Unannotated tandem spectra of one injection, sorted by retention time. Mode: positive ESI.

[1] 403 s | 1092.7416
  [581.3311,11]
  [580.3259,15]
  [579.3336,26]
  [578.3372,41]
  [577.4257,18]
  [577.3354,100]
  [411.1501,21]
  [409.3648,11]
  [409.1451,24]
  [352.1531,9]
  [337.8547,11]
  [307.9357,10]
  [242.9562,14]
  [240.9597,28]

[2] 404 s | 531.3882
  [531.3884,100]
  [524.1145,8]
  [491.3055,9]
  [482.3691,9]
  [403.1896,15]
  [395.8831,9]
  [385.1696,7]
  [342.2677,8]
  [253.0144,7]
  [247.0758,8]
  [161.0448,10]
  [143.0164,16]
  [133.0330,9]
  [109.9543,7]

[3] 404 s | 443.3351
  [443.3306,100]
  [399.9562,13]
  [395.3685,8]
  [392.2798,12]
  [384.0923,10]
  [372.1725,11]
  [349.3836,10]
  [309.2434,8]
  [273.1086,9]
  [261.1330,11]
  [190.9628,8]
  [184.2028,10]
  [173.1371,8]
  [164.9627,9]

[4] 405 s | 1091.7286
  [632.0471,10]
  [580.3356,14]
  [579.3341,33]
  [578.3384,19]
  [577.3375,100]
  [439.8895,12]
  [412.1441,12]
  [411.1468,31]
  [410.1492,14]
  [409.1510,14]
  [339.8735,11]
  [240.9587,27]
  [236.9210,10]
  [210.0538,10]

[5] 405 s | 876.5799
  [809.5630,31]
  [796.0293,34]
  [539.4203,32]
  [538.4048,60]
  [537.3874,100]
  [430.1388,42]
  [361.1914,62]
  [360.2867,41]
  [331.8637,36]
  [226.9542,56]
  [223.0921,40]
  [158.9658,41]
  [149.0377,31]
  [129.9860,35]

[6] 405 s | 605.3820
  [588.0049,52]
  [565.4272,38]
  [538.3957,86]
  [537.4575,44]
  [537.3905,100]
  [517.2795,42]
  [307.9498,36]
  [278.0513,48]
  [260.9394,58]
  [215.8684,37]
  [195.9288,57]
  [194.9799,42]
  [129.9883,59]
  [128.9466,37]

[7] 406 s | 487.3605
  [487.3640,100]
  [485.3401,8]
  [484.3783,9]
  [470.7995,7]
  [449.1764,8]
  [425.4549,8]
  [401.1680,10]
  [383.1495,8]
  [330.7810,9]
  [290.8263,14]
  [256.1331,11]
  [233.0133,9]
  [230.1421,11]
  [204.0687,10]

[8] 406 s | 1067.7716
  [697.7167,15]
  [556.3655,25]
  [555.3703,39]
  [554.3735,61]
  [553.3736,100]
  [551.4099,32]
  [548.7849,15]
  [539.3979,17]
  [538.4058,13]
  [469.8845,17]
  [387.1609,17]
  [337.1313,15]
  [175.9482,17]
  [162.9551,18]

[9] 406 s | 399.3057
  [399.3047,100]
  [369.2033,10]
  [335.0953,11]
  [283.2664,8]
  [184.8845,9]
  [144.9407,14]
  [107.9663,12]

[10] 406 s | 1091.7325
  [775.8107,15]
  [580.3533,53]
  [579.3343,81]
  [578.3397,78]
  [577.3365,100]
  [540.3784,18]
  [538.4092,22]
  [411.1492,39]
  [409.1483,49]
  [268.8433,16]
  [243.9747,19]
  [242.9574,25]
  [240.9606,17]
  [170.9471,15]

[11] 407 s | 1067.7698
  [831.3343,15]
  [557.3629,15]
  [556.3981,23]
  [556.3657,17]
  [555.3583,37]
  [554.3605,34]
  [553.3724,100]
  [553.2647,15]
  [539.4141,16]
  [538.3951,52]
  [537.3972,34]
  [339.2429,17]
  [315.1832,16]
  [313.1789,35]

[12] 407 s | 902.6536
  [538.4047,18]
  [537.3934,56]
  [517.5107,15]
  [389.2485,17]
  [388.2469,100]
  [387.1946,26]
  [385.1746,49]
  [374.8961,18]
  [329.2261,17]
  [328.2337,14]
  [277.1263,17]
  [275.1452,18]
  [238.1051,15]
  [176.1171,16]

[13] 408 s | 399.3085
  [399.3086,100]
  [396.4619,9]
  [391.7522,9]
  [387.4192,27]
  [379.3099,24]
  [358.3355,10]
  [311.3121,22]
  [275.1354,19]
  [236.9703,8]
  [231.8056,12]
  [219.0117,16]
  [187.7941,29]
  [153.0542,14]
  [108.0966,16]

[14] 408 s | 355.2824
  [355.2799,100]
  [353.3534,25]
  [313.1408,24]
  [229.1557,29]
  [149.1034,30]
  [129.0688,25]
  [113.0818,19]

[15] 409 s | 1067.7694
  [557.3669,27]
  [556.3730,26]
  [555.3627,26]
  [555.2688,30]
  [554.3715,91]
  [553.3712,100]
  [552.4007,23]
  [551.4547,22]
  [551.3893,19]
  [537.3886,55]
  [385.1783,20]
  [314.1771,20]
  [238.9382,19]
  [181.9517,18]

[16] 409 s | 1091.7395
  [580.3398,39]
  [579.3368,59]
  [579.1589,13]
  [578.3419,38]
  [577.3305,100]
  [461.3680,11]
  [411.1474,25]
  [410.1643,16]
  [409.1881,14]
  [409.1485,28]
  [382.8299,11]
  [372.1843,13]
  [242.9613,28]
  [240.9602,25]

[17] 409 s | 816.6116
  [540.4243,21]
  [539.4221,18]
  [539.3893,28]
  [538.1550,15]
  [537.3942,100]
  [535.6094,27]
  [432.6525,15]
  [385.2007,15]
  [322.2505,19]
  [301.1633,15]
  [299.3355,21]
  [252.8658,14]
  [239.0829,16]
  [217.9292,16]

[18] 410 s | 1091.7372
  [580.3375,22]
  [579.3381,100]
  [578.3400,24]
  [577.3362,84]
  [537.3975,18]
  [442.0544,10]
  [411.1407,19]
  [409.1518,45]
  [401.8733,14]
  [385.1672,17]
  [242.9578,28]
  [241.9655,12]
  [240.9627,23]
  [221.9906,11]

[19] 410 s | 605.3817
  [603.4283,41]
  [540.3959,18]
  [539.3881,34]
  [538.3911,33]
  [537.3989,100]
  [537.2406,20]
  [467.3159,27]
  [450.7546,19]
  [375.1926,27]
  [352.9117,32]
  [308.8969,28]
  [234.0349,24]
  [184.8923,24]
  [171.9267,22]

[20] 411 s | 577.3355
  [575.4032,100]
  [575.3328,42]
  [574.6599,61]
  [503.7486,39]
  [413.2681,53]
  [411.1426,47]
  [409.1412,65]
  [348.3427,39]
  [240.9590,57]
  [205.0305,60]
  [196.0569,46]
  [171.0978,38]
  [168.9361,41]
  [108.9174,49]

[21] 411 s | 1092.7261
  [581.3329,17]
  [580.3855,12]
  [580.3418,21]
  [579.3349,63]
  [578.3405,32]
  [577.3350,100]
  [411.1448,33]
  [409.2232,10]
  [409.1493,29]
  [371.1818,11]
  [308.8894,11]
  [245.9535,11]
  [242.9569,25]
  [240.9576,43]

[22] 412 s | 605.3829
  [538.4011,39]
  [537.3915,100]
  [485.1040,16]
  [385.1806,19]
  [343.2348,15]
  [324.0599,16]
  [316.9481,19]
  [278.1039,16]
  [274.1187,14]
  [273.1081,19]
  [259.1255,23]
  [253.0836,15]
  [243.9506,15]
  [158.9625,16]

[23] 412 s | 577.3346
  [575.4131,100]
  [421.3336,42]
  [411.1419,41]
  [410.1470,50]
  [409.1668,43]
  [371.1683,40]
  [240.9565,72]
  [196.9382,55]
  [187.9463,40]
  [170.9335,45]
  [168.9306,38]
  [156.9389,41]
  [143.0630,59]
  [143.0226,44]

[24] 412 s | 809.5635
  [807.5400,65]
  [694.7368,63]
  [537.4253,68]
  [446.2060,81]
  [401.9444,80]
  [357.0885,81]
  [296.1169,67]
  [291.2226,72]
  [291.1648,94]
  [265.9621,68]
  [236.1584,100]
  [226.9490,65]
  [185.8919,67]
  [174.9406,78]

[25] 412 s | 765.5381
  [765.5323,100]
  [745.4825,12]
  [726.7616,16]
  [675.4626,14]
  [647.4800,12]
  [539.3799,13]
  [538.4120,12]
  [537.3926,34]
  [434.9768,15]
  [409.1588,21]
  [385.1728,12]
  [251.1811,17]
  [250.1853,13]
  [133.0580,13]

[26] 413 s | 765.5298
  [765.5311,100]
  [748.5903,17]
  [745.4788,21]
  [656.0276,22]
  [537.4946,21]
  [537.3974,41]
  [398.8628,18]
  [394.7317,18]
  [331.1246,17]
  [250.1009,21]
  [249.2518,20]
  [249.1575,50]
  [149.1908,18]
  [142.9396,21]

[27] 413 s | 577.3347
  [575.4007,93]
  [575.2854,47]
  [572.3391,44]
  [507.2660,44]
  [461.7568,40]
  [411.1315,32]
  [253.1063,38]
  [242.9586,100]
  [240.9584,92]
  [225.1093,31]
  [196.9470,39]
  [186.9385,41]
  [168.9465,41]
  [129.9951,58]

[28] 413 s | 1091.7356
  [581.3467,13]
  [580.3318,31]
  [579.3397,54]
  [578.3403,38]
  [577.3330,100]
  [576.2839,9]
  [426.1813,10]
  [411.1482,24]
  [410.1408,15]
  [409.1531,19]
  [336.0136,8]
  [242.9598,19]
  [240.9615,29]
  [168.9387,9]

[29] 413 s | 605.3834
  [539.4482,23]
  [539.4019,14]
  [539.2587,15]
  [538.3938,37]
  [537.3914,100]
  [405.1397,14]
  [388.2321,14]
  [385.1775,32]
  [371.1711,19]
  [316.2299,18]
  [310.3154,17]
  [266.8040,13]
  [253.1031,13]
  [174.9778,12]

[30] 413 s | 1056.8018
  [540.3981,13]
  [539.3979,51]
  [538.3999,100]
  [537.3961,72]

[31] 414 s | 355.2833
  [286.2319,46]
  [278.8454,58]
  [222.2222,31]
  [217.0722,62]
  [207.0190,75]
  [142.9373,79]
  [141.1133,23]
  [133.8424,33]
  [133.0722,46]
  [105.0695,100]
  [98.1101,81]
  [97.0975,77]
  [96.9779,54]

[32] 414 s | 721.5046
  [721.5081,100]
  [717.7833,6]
  [677.1987,10]
  [653.4514,6]
  [621.6187,7]
  [605.8705,11]
  [593.1422,7]
  [550.5532,9]
  [539.3886,6]
  [538.4230,7]
  [537.3982,9]
  [537.3659,7]
  [397.1042,9]
  [204.0658,9]

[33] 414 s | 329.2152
  [282.2490,48]
  [268.1095,51]
  [240.2723,51]
  [222.9973,81]
  [222.9616,51]
  [191.9655,50]
  [180.9455,100]
  [174.9517,48]
  [164.9307,83]
  [146.9475,53]
  [144.9311,50]
  [136.9361,48]
  [134.9384,55]
  [131.0025,47]

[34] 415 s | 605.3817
  [603.3949,35]
  [587.4653,41]
  [572.7968,35]
  [539.4105,51]
  [538.3975,69]
  [537.3853,100]
  [511.8130,35]
  [417.8777,39]
  [361.1403,39]
  [330.9004,47]
  [204.9937,47]
  [202.0578,50]
  [175.9482,47]
  [160.9263,40]

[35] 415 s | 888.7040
  [719.4692,17]
  [537.3978,38]
  [378.1751,20]
  [375.3013,38]
  [375.2509,22]
  [374.3061,100]
  [373.1988,18]
  [371.1591,18]
  [356.2852,18]
  [350.7656,25]
  [323.2410,18]
  [314.3889,18]
  [158.9705,21]
  [128.9535,28]

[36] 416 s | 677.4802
  [677.4802,100]
  [582.3965,4]
  [570.7170,4]
  [540.4429,4]
  [538.4029,7]
  [537.3992,14]
  [481.2643,5]
  [454.2946,4]
  [371.1714,5]
  [261.1294,4]
  [239.0737,4]
  [237.0040,5]
  [206.0608,5]
  [158.9655,4]

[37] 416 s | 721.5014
  [721.5087,100]
  [718.7806,18]
  [688.4946,15]
  [676.4840,19]
  [635.4498,16]
  [605.1652,14]
  [538.3859,14]
  [537.4073,14]
  [527.3185,14]
  [462.3475,16]
  [399.6903,19]
  [371.1599,14]
  [158.9605,17]
  [107.9621,19]

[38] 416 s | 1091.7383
  [580.3426,15]
  [579.3307,61]
  [578.3401,31]
  [577.3347,100]
  [537.3980,7]
  [516.0179,7]
  [490.8649,8]
  [412.1443,9]
  [411.1480,15]
  [410.1463,21]
  [409.1495,22]
  [332.6913,7]
  [242.9570,18]
  [240.9559,19]

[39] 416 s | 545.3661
  [545.3619,100]
  [295.2724,29]
  [275.0463,33]
  [263.0453,31]
  [234.9891,31]
  [233.9621,33]
  [231.0013,46]
  [222.9675,29]
  [220.9969,29]
  [216.9754,31]
  [206.9932,35]
  [203.9662,31]
  [162.9366,52]
  [134.0727,37]

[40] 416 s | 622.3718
  [619.4355,21]
  [579.3427,53]
  [578.3344,19]
  [538.4036,28]
  [537.3969,64]
  [537.2828,22]
  [411.1453,33]
  [242.9589,100]
  [240.9610,20]
  [224.9482,19]
  [188.9687,18]
  [182.9437,22]
  [170.9380,23]
  [109.0797,19]

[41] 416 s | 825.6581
  [821.7391,15]
  [709.2452,14]
  [539.3980,21]
  [538.4139,31]
  [537.3887,100]
  [521.8439,14]
  [438.3552,15]
  [403.1915,14]
  [369.1955,14]
  [312.2716,14]
  [311.2567,47]
  [309.2072,16]
  [243.9444,14]
  [165.0910,15]

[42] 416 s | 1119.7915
  [652.9477,26]
  [539.3879,34]
  [538.4968,20]
  [538.4050,94]
  [537.3958,100]
  [529.3040,20]
  [456.7201,19]
  [439.2891,17]
  [437.9011,26]
  [419.9144,21]
  [374.3030,20]
  [354.8141,17]
  [337.8625,24]
  [226.9538,30]

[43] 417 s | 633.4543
  [633.4548,100]
  [591.9406,6]
  [581.3163,7]
  [552.2823,5]
  [514.5270,7]
  [501.1394,5]
  [500.1597,5]
  [499.9905,5]
  [468.1343,8]
  [442.3354,6]
  [426.9215,5]
  [330.3864,5]
  [230.9973,6]
  [162.9398,6]

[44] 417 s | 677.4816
  [677.4846,100]
  [675.9457,12]
  [538.3968,26]
  [537.4014,14]
  [512.2362,13]
  [497.8034,11]
  [468.1559,13]
  [447.7853,16]
  [234.1783,12]
  [217.1190,14]
  [203.0974,12]
  [168.9803,15]
  [162.9398,15]
  [161.0172,21]

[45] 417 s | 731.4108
  [596.2969,35]
  [397.0769,31]
  [386.2000,30]
  [385.1961,43]
  [384.1930,100]
  [262.8690,31]
  [232.0720,95]
  [231.0634,31]
  [215.0973,28]
  [215.0744,33]
  [189.0891,33]
  [158.9605,31]
  [143.0158,41]
  [129.9839,40]

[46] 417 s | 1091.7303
  [581.3367,7]
  [580.3340,22]
  [579.3350,42]
  [578.3415,22]
  [577.3376,100]
  [451.1778,8]
  [411.1531,19]
  [410.1803,6]
  [409.1498,16]
  [331.1611,9]
  [288.9117,7]
  [242.9590,12]
  [240.9614,35]
  [158.9630,7]

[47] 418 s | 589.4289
  [589.4296,100]
  [587.5699,5]
  [424.4280,5]
  [407.1968,5]
  [398.2264,6]
  [394.2093,6]
  [319.2307,7]
  [310.3044,5]
  [308.2708,5]
  [292.8928,5]
  [269.1429,6]
  [191.1111,5]
  [184.8961,9]
  [175.9161,5]

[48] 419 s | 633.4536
  [633.4517,100]
  [631.5960,9]
  [630.6411,9]
  [630.5561,10]
  [542.5025,9]
  [537.3972,9]
  [521.3199,10]
  [493.4114,8]
  [372.1336,9]
  [324.1210,10]
  [296.0725,10]
  [252.8748,10]
  [217.9052,9]
  [158.9662,10]

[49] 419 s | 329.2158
  [315.1826,33]
  [236.9422,38]
  [223.9398,33]
  [223.1483,40]
  [218.9966,31]
  [184.9733,40]
  [180.9522,40]
  [162.9353,100]
  [150.9509,39]
  [146.9439,37]
  [144.9379,32]
  [130.9771,44]
  [120.9232,61]
  [114.9794,36]

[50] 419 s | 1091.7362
  [581.3318,10]
  [580.3303,9]
  [579.3382,56]
  [578.3349,58]
  [577.4681,7]
  [577.3322,100]
  [518.9097,7]
  [413.1462,8]
  [411.1448,41]
  [410.1392,8]
  [409.1492,50]
  [378.2439,7]
  [242.9532,19]
  [240.9585,41]

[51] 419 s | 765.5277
  [765.5327,100]
  [709.7631,14]
  [541.3998,15]
  [538.4002,15]
  [537.4031,17]
  [536.6312,17]
  [535.0556,14]
  [450.1965,17]
  [389.1793,19]
  [268.0371,14]
  [249.1602,14]
  [194.9964,20]
  [143.0179,22]
  [95.9260,15]

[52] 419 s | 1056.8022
  [541.3976,3]
  [540.3967,13]
  [539.3966,39]
  [538.3986,85]
  [537.3953,100]

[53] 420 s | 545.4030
  [545.4012,100]
  [541.7144,5]
  [437.1088,5]
  [420.7659,7]
  [406.1463,7]
  [329.1100,12]
  [324.0312,5]
  [243.9785,5]
  [234.9683,5]
  [222.9936,5]
  [180.9435,5]
  [173.8839,6]
  [164.9400,5]
  [110.0627,5]

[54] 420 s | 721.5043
  [721.5024,100]
  [641.3666,11]
  [538.4120,8]
  [537.3857,11]
  [487.3334,9]
  [464.1667,8]
  [363.3969,7]
  [359.1789,6]
  [332.1387,9]
  [307.0871,9]
  [287.0093,8]
  [197.9226,9]
  [158.9631,14]
  [148.9864,9]

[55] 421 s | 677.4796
  [677.4835,100]
  [649.6812,6]
  [642.4018,6]
  [538.4012,6]
  [537.3948,8]
  [375.2544,6]
  [358.2411,6]
  [330.1873,6]
  [330.1547,8]
  [317.6720,7]
  [311.9724,6]
  [249.0004,5]
  [136.9455,6]
  [109.1004,6]

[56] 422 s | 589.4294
  [589.4276,100]
  [587.3923,16]
  [563.3644,14]
  [546.3718,20]
  [507.7323,8]
  [387.1840,9]
  [342.8448,9]
  [320.8620,20]
  [314.8405,19]
  [235.0713,16]
  [201.1053,16]
  [146.9603,14]
  [138.1242,22]
  [132.9871,20]

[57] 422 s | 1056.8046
  [541.3984,2]
  [540.3995,18]
  [539.3991,55]
  [538.3986,94]
  [537.3962,100]

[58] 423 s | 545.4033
  [545.4043,100]
  [460.5086,12]
  [335.0911,10]
  [331.1136,15]
  [302.6707,13]
  [259.0331,10]
  [247.0288,10]
  [239.1011,11]
  [234.9560,10]
  [220.9885,14]
  [178.9518,9]
  [150.0063,10]
  [136.9315,9]
  [133.0284,10]

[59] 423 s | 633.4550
  [633.4557,100]
  [619.9467,8]
  [619.8327,7]
  [588.0724,7]
  [500.4930,7]
  [490.4676,7]
  [309.2784,7]
  [305.7742,7]
  [301.0835,6]
  [300.9489,8]
  [219.0136,8]
  [216.9813,6]
  [203.0801,6]
  [183.1535,7]

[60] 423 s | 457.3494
  [457.3514,100]
  [455.3382,13]
  [454.7693,8]
  [453.8827,6]
  [451.2365,5]
  [448.4968,9]
  [437.8839,6]
  [387.1015,5]
  [375.7788,5]
  [367.8959,7]
  [331.1607,11]
  [261.1355,7]
  [225.1032,10]
  [197.1425,13]

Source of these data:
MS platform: maXis
Study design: Spectral library of NIH Natural Product Library compounds, each acquired as a single pure compound at 10 µM in methanol by LC-MS/MS. There is no biological comparison; the runs serve as reference spectra.
Sample: material: natural product library compound MLS001048998; run type: standard; method: Bruker maXis qTOF, positive ESI, C18 reversed phase LC-MS/MS
Dataset: NIH Natural Products Library
Repository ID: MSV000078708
